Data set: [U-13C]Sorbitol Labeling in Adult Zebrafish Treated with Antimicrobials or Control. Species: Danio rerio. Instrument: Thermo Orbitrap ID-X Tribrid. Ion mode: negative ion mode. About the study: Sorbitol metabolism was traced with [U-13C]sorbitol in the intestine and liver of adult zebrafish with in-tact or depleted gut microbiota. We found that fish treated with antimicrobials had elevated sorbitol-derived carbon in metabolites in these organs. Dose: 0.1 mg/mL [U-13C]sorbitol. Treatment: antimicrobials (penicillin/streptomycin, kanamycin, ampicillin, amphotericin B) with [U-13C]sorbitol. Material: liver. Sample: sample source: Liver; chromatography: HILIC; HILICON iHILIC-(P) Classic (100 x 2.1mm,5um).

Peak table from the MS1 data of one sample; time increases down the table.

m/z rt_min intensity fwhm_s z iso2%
283.264 5.95 1.2e4 131 - -
203.083 5.96 5.5e4 8 - -
120.038 5.97 2.3e4 19 - -
156.005 5.97 2.7e3 16 - -
199.170 5.99 3.0e3 55 - -
204.086 6.00 3.8e3 11 - -
141.020 6.01 8.0e3 27 - -
147.030 6.01 5.1e3 13 - -
150.056 6.01 2.7e3 11 - -
78.919 6.03 3.8e4 27 - -
80.917 6.04 4.0e4 28 - -
277.997 6.05 4.9e3 15 - -
146.082 6.06 1.4e4 8 1 -
178.815 6.06 5.0e3 33 - -
275.999 6.06 4.2e3 15 - -
121.031 6.07 5.4e4 7 - -
218.054 6.08 3.0e3 16 - -
154.062 6.10 1.4e4 14 - -
152.083 6.10 5.7e3 13 - -
259.068 6.11 2.9e4 13 - -
393.153 6.11 1.5e4 9 1 -
114.936 6.11 1.1e4 17 - -
196.068 6.11 7.4e3 12 - -
415.135 6.11 5.2e3 12 1 -
198.076 6.11 3.0e3 10 - -
125.900 6.12 1.7e4 11 - -
196.077 6.12 1.3e4 19 - -
121.031 6.14 5.3e4 7 - -
196.078 6.14 1.3e4 14 - -
110.072 6.14 1.0e4 10 - -
134.072 6.14 2.7e3 11 - -
114.056 6.16 5.7e4 8 1 -
171.066 6.16 3.5e3 24 - -
180.813 6.18 3.2e3 7 - -
116.073 6.21 5.1e3 7 - -
173.423 6.21 3.1e3 11 - -
147.030 6.23 2.9e3 6 - -
119.947 6.25 4.3e3 11 - -
75.009 6.25 3.8e3 7 - -
121.031 6.26 5.3e4 3 - -
